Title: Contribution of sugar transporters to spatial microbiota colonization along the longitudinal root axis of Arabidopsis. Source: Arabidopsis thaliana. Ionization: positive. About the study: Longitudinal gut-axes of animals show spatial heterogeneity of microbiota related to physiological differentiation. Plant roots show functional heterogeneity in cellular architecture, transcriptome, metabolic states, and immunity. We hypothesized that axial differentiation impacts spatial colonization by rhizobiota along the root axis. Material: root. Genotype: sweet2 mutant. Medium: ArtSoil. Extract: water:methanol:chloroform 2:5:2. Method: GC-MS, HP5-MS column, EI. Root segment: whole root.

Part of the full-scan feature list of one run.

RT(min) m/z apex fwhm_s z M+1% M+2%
5.11 89.0 7.6e3 2 - - -
5.11 160.0 2.7e3 1 - - -
5.11 102.0 4.3e3 2 - - -
5.11 144.0 2.2e3 2 - - -
5.11 145.0 1.6e3 2 - - -
5.12 133.0 1.2e4 2 - - -
5.12 162.0 1.2e4 1 - - -
5.12 166.0 1.1e4 1 1 13 6
5.12 94.5 1.1e4 1 - - -
5.12 137.0 1.0e4 1 - - -
5.12 88.0 9.6e3 2 - - -
5.12 208.0 7.9e3 1 - - -
5.12 81.0 7.3e3 2 - - -
5.12 121.0 3.9e3 1 - - -
5.12 209.0 2.4e3 1 - - -
5.12 129.0 2.2e3 3 - - -
5.13 138.0 1.2e4 1 - - -
5.13 99.0 8.0e3 2 - - -
5.13 157.0 7.1e3 1 1 19 -
5.13 115.0 5.3e3 2 - - -
5.13 139.0 3.9e3 1 - - -
5.13 64.9 2.9e3 2 - - -
5.13 114.0 2.3e3 2 - - -
5.13 123.0 2.3e3 1 - - -
5.13 142.0 2.1e3 2 - - -
5.13 100.0 1.0e4 2 - - -
5.13 141.0 7.4e3 1 - - -
5.13 237.0 1.6e3 1 - - -
5.15 98.1 5.1e3 2 - - -
5.16 159.0 4.3e3 1 - - -
5.16 89.0 9.2e3 1 - - -
5.19 221.0 2.2e3 2 - - -
5.23 173.0 3.1e3 1 - - -
5.24 191.0 1.2e4 2 1 18 15
5.24 105.0 5.3e3 2 - - -
5.24 117.0 1.0e4 2 - - -
5.30 204.1 1.1e4 1 1 22 10
5.30 189.0 6.0e3 1 1 17 -
5.30 159.0 1.0e4 1 1 21 10
5.30 129.0 1.8e3 3 - - -
5.30 112.0 4.0e3 2 - - -
5.31 118.0 1.3e4 2 - - -
5.31 91.0 1.1e4 1 - - -
5.31 97.0 4.7e3 1 - - -
5.31 198.0 3.9e3 1 - - -
5.31 116.0 3.6e3 2 - - -
5.31 62.0 2.1e3 2 - - -
5.31 90.0 9.4e3 1 - - -
5.31 100.0 7.1e3 2 - - -
5.31 92.0 3.2e3 2 - - -
5.31 228.1 1.6e3 1 - - -
5.31 67.0 2.3e3 4 - - -
5.32 220.0 2.5e3 1 - - -
5.34 83.0 2.1e3 2 - - -
5.34 157.0 1.4e4 1 1 10 -
5.34 119.0 1.3e4 1 - - -
5.34 104.0 1.2e4 2 - - -
5.34 177.0 1.0e4 1 1 14 9
5.34 216.0 9.4e3 1 1 16 6
5.34 156.0 9.4e3 1 - - -
5.34 125.0 9.0e3 1 - - -
5.34 96.0 6.2e3 1 - - -
5.34 61.0 5.8e3 3 - - -
5.34 231.0 4.5e3 1 1 16 -
5.34 181.0 2.4e3 1 1 21 -
5.34 95.0 1.6e3 2 - - -
5.35 123.0 9.8e3 1 - - -
5.35 137.0 7.6e3 1 1 13 -
5.35 117.0 7.1e3 3 - - -
5.35 105.0 5.8e3 3 - - -
5.35 87.0 5.5e3 2 - - -
5.35 124.0 4.3e3 1 - - -
5.35 111.0 2.9e3 1 - - -
5.35 102.0 2.9e3 3 - - -
5.35 121.0 1.8e3 2 - - -
5.35 215.0 1.6e3 1 - - -
5.36 228.0 1.7e3 1 - - -
5.37 133.0 1.4e4 3 - - -
5.37 101.0 4.4e3 9 - - -
5.37 150.0 4.2e3 3 - - -
5.39 249.0 7.0e3 1 1 29 -
5.39 251.0 2.9e3 2 - - -
5.39 265.0 1.1e4 2 - - -
5.39 207.0 1.1e4 2 1 22 14
5.39 205.0 9.9e3 1 1 25 -
5.39 175.0 7.0e3 1 - - -
5.39 159.1 5.5e3 2 - - -
5.39 189.0 4.4e3 1 - - -
5.39 266.0 3.7e3 1 - - -
5.39 267.0 2.8e3 1 1 21 10
5.39 177.0 2.5e3 1 1 22 -
5.39 139.9 2.2e3 1 - - -
5.39 124.9 1.8e3 1 - - -
5.39 175.9 1.6e3 1 - - -
5.40 160.0 6.3e3 1 - - -
5.40 262.1 5.4e3 1 - - -
5.40 161.0 1.7e3 2 - - -
5.40 173.9 1.6e3 2 - - -
5.43 93.0 9.2e3 1 - - -
5.43 61.0 7.5e3 2 - - -
5.43 198.0 2.6e3 1 - - -
5.43 129.0 1.7e3 3 - - -
5.43 99.1 3.1e3 3 - - -
5.45 146.1 5.1e3 2 - - -
5.45 89.0 9.1e3 1 - - -
5.45 119.1 4.9e3 2 - - -
5.47 144.0 3.3e3 7 - - -
5.48 121.0 2.7e3 1 - - -
5.50 70.1 1.1e4 2 - - -
5.50 84.1 8.4e3 2 - - -
5.50 142.1 7.7e3 1 - - -
5.50 99.1 6.5e3 1 - - -
5.50 98.1 5.3e3 1 - - -
5.50 112.1 2.6e3 2 - - -
5.50 111.0 1.8e3 2 - - -
5.50 155.0 1.4e4 1 1 17 10
5.50 170.0 3.2e3 1 1 21 10
5.51 81.0 1.1e4 1 1 11 -
5.51 89.0 5.3e3 2 - - -
5.51 161.0 3.0e3 1 1 18 27
5.51 125.0 1.8e3 1 - - -
5.51 235.0 3.1e3 1 1 27 20
5.52 117.0 8.5e3 2 - - -
5.55 83.0 2.8e3 3 - - -
5.55 128.0 8.1e3 2 - - -
5.57 146.1 4.5e3 5 - - -
5.62 129.0 2.5e3 2 - - -
5.62 157.1 2.4e3 1 - - -
5.62 248.9 1.9e3 1 - - -
5.62 265.0 2.9e3 2 - - -
5.65 99.1 2.7e3 2 - - -
5.65 83.0 2.3e3 2 - - -
5.65 84.1 7.4e3 2 - - -
5.65 98.1 4.7e3 1 - - -
5.65 90.0 2.9e3 2 - - -
5.66 204.0 2.4e3 1 - - -
5.70 160.0 3.9e3 1 - - -
5.71 84.1 4.7e3 2 - - -
5.71 146.1 4.0e3 4 - - -
5.72 167.0 7.7e3 1 1 14 9
5.72 154.9 5.4e3 1 - - -
5.72 163.0 4.8e3 1 - - -
5.72 220.0 4.2e3 2 - - -
5.72 212.0 4.0e3 1 1 17 6
5.72 137.0 3.1e3 1 - - -
5.72 274.0 3.1e3 1 1 32 12
5.73 208.0 1.8e3 3 - - -
5.74 70.1 1.3e4 2 - - -
5.74 113.1 1.0e4 2 1 13 -
5.74 112.1 6.4e3 1 - - -
5.75 129.0 3.7e3 1 - - -
5.78 98.1 4.5e3 1 - - -
5.79 99.1 5.9e3 1 - - -
5.79 87.0 4.0e3 2 - - -
5.80 190.0 3.0e3 2 - - -
5.81 251.0 3.3e3 1 1 10 -
5.83 151.0 2.6e3 2 - - -
5.84 136.0 7.6e3 1 1 11 -
5.84 150.0 4.7e3 2 - - -
5.84 175.1 9.3e3 1 1 16 6
5.84 160.0 2.8e3 1 1 15 -
5.86 129.0 2.0e3 2 - - -
5.86 219.1 2.6e3 2 - - -
5.90 146.1 3.7e3 3 - - -
5.92 241.0 3.2e3 1 1 22 -
5.92 197.0 2.9e3 1 - - -
5.92 120.0 2.9e3 2 - - -
5.92 137.0 3.0e3 1 - - -
5.92 83.0 2.7e3 2 - - -
5.92 95.0 1.8e3 2 - - -
5.92 137.9 1.7e3 2 - - -
5.92 65.0 1.6e3 2 - - -
5.93 122.0 1.2e4 1 1 14 9
5.93 136.0 7.5e3 2 - - -
5.93 97.0 4.3e3 2 - - -
5.93 96.0 2.6e3 2 - - -
5.93 92.0 2.1e3 2 - - -
5.93 140.0 1.6e3 1 - - -
5.93 181.0 4.0e3 1 - - -
5.93 112.1 2.8e3 2 - - -
5.95 265.0 1.9e3 1 1 26 28
5.96 191.0 8.4e3 2 1 22 -
5.96 279.0 5.7e3 1 1 32 -
5.96 189.0 3.7e3 1 1 22 -
5.96 193.0 3.5e3 1 1 21 15
5.96 246.9 3.3e3 1 1 27 29
5.96 263.0 2.4e3 1 - - -
5.96 281.0 1.9e3 2 1 32 -
5.96 176.9 1.9e3 2 - - -
5.97 153.9 2.9e3 1 - - -
5.97 155.0 2.2e3 2 - - -
5.98 115.0 4.3e3 2 - - -
5.98 87.0 4.2e3 2 - - -
5.98 97.0 3.8e3 2 - - -
5.98 113.1 4.4e3 2 - - -
5.98 171.1 3.9e3 1 1 17 -
6.07 89.0 2.4e3 2 - - -
6.07 174.0 9.7e3 1 1 18 7
6.07 115.0 3.6e3 2 - - -
6.08 228.0 5.3e3 1 1 20 8
6.10 97.0 5.0e3 2 - - -
6.10 128.1 4.6e3 2 - - -
6.10 95.0 1.6e3 4 - - -
6.11 98.1 4.7e3 2 - - -
6.12 151.0 8.6e3 1 1 20 7
6.12 166.0 2.4e3 2 - - -
6.13 84.1 1.3e4 2 - - -
6.13 113.1 1.0e4 2 1 11 -
6.13 99.1 5.6e3 2 - - -
6.13 83.1 3.6e3 2 - - -
6.13 70.1 1.4e4 3 - - -
6.13 170.1 2.2e3 1 - - -
6.14 174.1 8.1e3 1 1 22 11
6.15 112.1 5.0e3 3 - - -
6.15 189.0 4.8e3 2 - - -
6.16 191.0 1.4e4 1 1 23 -
6.16 246.9 5.1e3 1 - - -
6.16 193.0 4.7e3 2 1 24 12
6.16 140.0 3.1e3 2 - - -
6.16 265.0 3.0e3 1 1 29 14
6.16 96.0 2.6e3 2 - - -
6.16 247.9 1.6e3 1 - - -
6.16 279.1 9.4e3 1 1 29 27
6.16 263.0 3.7e3 1 1 25 -
6.16 136.0 3.2e3 2 - - -
6.16 104.0 2.8e3 2 - - -
6.16 176.9 2.7e3 2 - - -
6.16 205.0 1.8e3 1 - - -
6.16 256.0 1.7e3 1 1 22 -
6.16 187.1 4.2e3 2 1 16 -
6.16 145.0 2.4e3 1 - - -
6.19 85.1 1.3e4 2 - - -
6.19 84.1 4.5e3 2 - - -
6.19 113.1 4.2e3 2 - - -
6.19 99.0 2.8e3 2 - - -
6.19 112.1 2.7e3 2 - - -
6.20 192.1 9.6e3 1 - - -
6.20 150.0 3.1e3 2 - - -
6.20 219.1 1.5e4 1 1 18 12
6.20 133.0 1.4e4 1 - - -
6.20 88.0 9.1e3 1 - - -
6.20 101.0 4.1e3 2 - - -
6.20 102.0 3.8e3 2 - - -
6.20 193.0 3.8e3 1 - - -
6.20 129.0 3.4e3 2 - - -
6.20 203.0 2.0e3 1 - - -
6.20 175.0 1.9e3 1 - - -
6.21 116.0 2.0e3 2 - - -
6.26 174.1 8.4e3 1 - - -
6.26 285.0 2.7e3 1 - - -
6.26 186.0 1.9e3 2 - - -
6.28 221.0 3.5e3 1 - - -
6.28 197.0 2.3e3 2 - - -
6.28 251.0 2.2e3 1 1 20 17
6.29 83.1 2.1e3 2 - - -
6.30 117.0 1.3e4 2 - - -
6.30 132.0 5.8e3 2 - - -
6.30 129.0 3.3e3 2 - - -
6.30 145.0 2.4e3 1 - - -
6.30 116.0 2.2e3 1 - - -
6.33 105.0 5.3e3 2 - - -
6.33 120.0 1.9e3 2 - - -
6.35 205.1 1.4e4 1 1 17 -
6.35 133.0 9.3e3 2 - - -
6.35 161.0 5.9e3 1 1 18 13
6.35 81.0 2.8e3 2 - - -
6.37 192.9 1.9e3 2 - - -
6.37 207.0 6.2e3 3 1 25 20
6.37 281.0 2.1e3 2 - - -
6.43 173.1 3.1e3 2 1 22 -
6.44 117.0 6.0e3 2 - - -
6.44 146.1 3.2e3 3 - - -
6.45 201.1 1.1e4 1 1 19 6
6.45 160.1 6.5e3 1 1 14 9
6.45 145.0 5.9e3 1 - - -
6.45 98.1 4.3e3 2 - - -
6.45 144.0 3.4e3 1 - - -
6.45 83.1 3.4e3 2 - - -
6.45 129.0 3.4e3 2 - - -
6.49 154.0 3.5e3 2 1 21 -
6.51 170.0 8.3e3 1 1 12 6
6.51 120.0 2.7e3 1 - - -
6.51 191.0 2.5e3 2 - - -
6.51 217.0 5.4e3 1 1 20 18
6.51 102.0 3.3e3 2 - - -
6.56 173.0 1.8e3 1 - - -
6.60 198.0 3.6e3 1 - - -
6.60 296.0 2.1e3 1 - - -
6.60 280.0 1.9e3 1 - - -
6.61 111.0 4.0e3 2 - - -
6.61 145.0 1.0e4 1 - - -
6.61 117.0 1.0e4 2 - - -
6.61 159.1 9.9e3 1 - - -
6.61 129.0 7.6e3 1 - - -
6.61 115.1 6.4e3 2 - - -
6.61 143.0 5.9e3 1 - - -
6.61 109.0 4.6e3 2 - - -
6.61 160.0 4.3e3 1 - - -
6.61 173.0 3.2e3 2 1 17 -
6.61 67.0 3.1e3 3 - - -
6.61 144.0 1.8e3 1 - - -
6.61 187.1 4.5e3 3 1 19 -
6.61 93.0 2.4e3 3 - - -
6.61 95.0 2.3e3 2 - - -
6.62 113.1 1.0e4 2 1 14 -
6.62 98.0 2.2e3 2 - - -
6.62 70.1 8.6e3 2 - - -
6.62 99.1 4.0e3 2 - - -
6.62 112.1 2.8e3 2 - - -
6.63 84.1 8.7e3 2 - - -
6.64 136.0 9.3e3 2 1 10 -
6.66 244.0 1.1e4 1 1 18 9
6.66 151.0 5.8e3 1 - - -
6.66 152.0 2.4e3 1 - - -
6.66 274.1 2.2e3 2 1 23 -
6.67 112.1 3.0e3 2 - - -
6.67 111.0 2.1e3 2 - - -
6.67 89.0 3.1e3 2 - - -
6.67 61.0 3.0e3 2 - - -
6.67 98.0 2.2e3 2 - - -
6.67 83.0 2.1e3 2 - - -
6.68 101.2 3.3e3 2 - - -
6.68 87.9 3.2e3 2 - - -
6.68 119.0 2.5e3 2 - - -
6.68 94.9 1.6e3 2 - - -
6.68 100.0 8.9e3 2 - - -
6.68 218.1 8.5e3 1 1 23 11
6.68 94.0 4.7e3 1 - - -
6.68 128.0 4.2e3 2 - - -
6.68 191.0 4.1e3 2 - - -
6.68 101.9 3.1e3 2 - - -
6.68 86.0 3.0e3 2 - - -
6.68 114.0 2.9e3 2 - - -
6.68 192.0 1.6e3 2 - - -
6.68 133.0 6.8e3 2 - - -
6.68 70.1 5.1e3 2 - - -
6.69 84.1 3.6e3 2 - - -
6.69 71.1 1.0e4 2 - - -
6.69 85.1 6.8e3 2 - - -
6.69 204.0 4.3e3 2 1 23 13
6.69 113.1 2.6e3 2 - - -
6.74 217.0 1.8e3 1 - - -
6.78 155.0 3.5e3 1 - - -
6.81 142.0 4.5e3 3 - - -
6.81 160.0 1.8e3 4 - - -
6.83 214.0 1.9e3 2 1 16 -
6.85 225.0 8.1e3 2 - - -
6.85 240.0 7.6e3 2 1 26 10
6.85 332.0 5.4e3 2 1 28 15
6.85 221.0 4.1e3 2 - - -
6.85 278.1 4.0e3 2 1 31 19
6.85 88.0 4.0e3 2 - - -
6.85 205.0 3.7e3 2 - - -
6.85 226.0 2.2e3 1 - - -
6.85 150.9 2.1e3 2 - - -
6.85 209.0 1.6e3 2 1 23 27
6.86 155.0 8.7e3 2 1 20 11
6.86 103.1 8.0e3 2 - - -
6.86 204.0 5.9e3 1 - - -
6.86 105.0 5.9e3 2 - - -
6.86 176.0 4.2e3 1 - - -
6.86 104.0 3.1e3 1 - - -
6.86 86.0 2.6e3 3 - - -
6.87 82.1 1.4e4 1 - - -
6.87 96.1 1.2e4 1 - - -
6.87 95.0 9.4e3 2 - - -
6.87 67.0 8.7e3 1 - - -
6.87 80.1 6.3e3 2 - - -
6.87 94.1 6.0e3 2 - - -
6.87 68.1 4.9e3 2 - - -
6.87 111.1 4.8e3 1 - - -
6.87 112.0 4.4e3 2 - - -
6.87 70.0 4.1e3 2 - - -
6.87 108.0 3.9e3 2 - - -
6.87 93.0 3.9e3 2 - - -
6.87 101.0 3.7e3 2 - - -
6.87 91.0 3.5e3 2 - - -
6.87 121.0 2.9e3 2 - - -
6.87 140.1 2.9e3 2 - - -
6.87 113.1 2.4e3 2 - - -
6.87 65.0 2.2e3 2 - - -
6.87 109.1 2.0e3 2 - - -
6.87 124.1 1.1e4 1 1 16 -
6.87 122.0 9.5e3 1 - - -
6.87 81.0 9.0e3 2 - - -
6.87 138.1 8.4e3 2 - - -
6.87 123.1 7.4e3 1 - - -
6.87 141.1 7.2e3 2 - - -
6.87 114.1 2.9e3 2 - - -
6.91 325.1 8.0e3 1 - - -
6.91 207.0 6.5e3 2 1 22 13
6.91 265.0 3.7e3 2 1 23 -
6.91 326.1 3.2e3 1 - - -
6.91 327.0 2.1e3 1 1 26 -
6.91 190.9 1.7e3 3 - - -
6.91 193.0 2.5e3 2 1 22 16
6.91 248.9 2.4e3 2 - - -
6.92 228.1 1.4e4 1 1 13 6
6.92 129.0 5.0e3 1 - - -
6.92 136.0 2.0e3 4 - - -
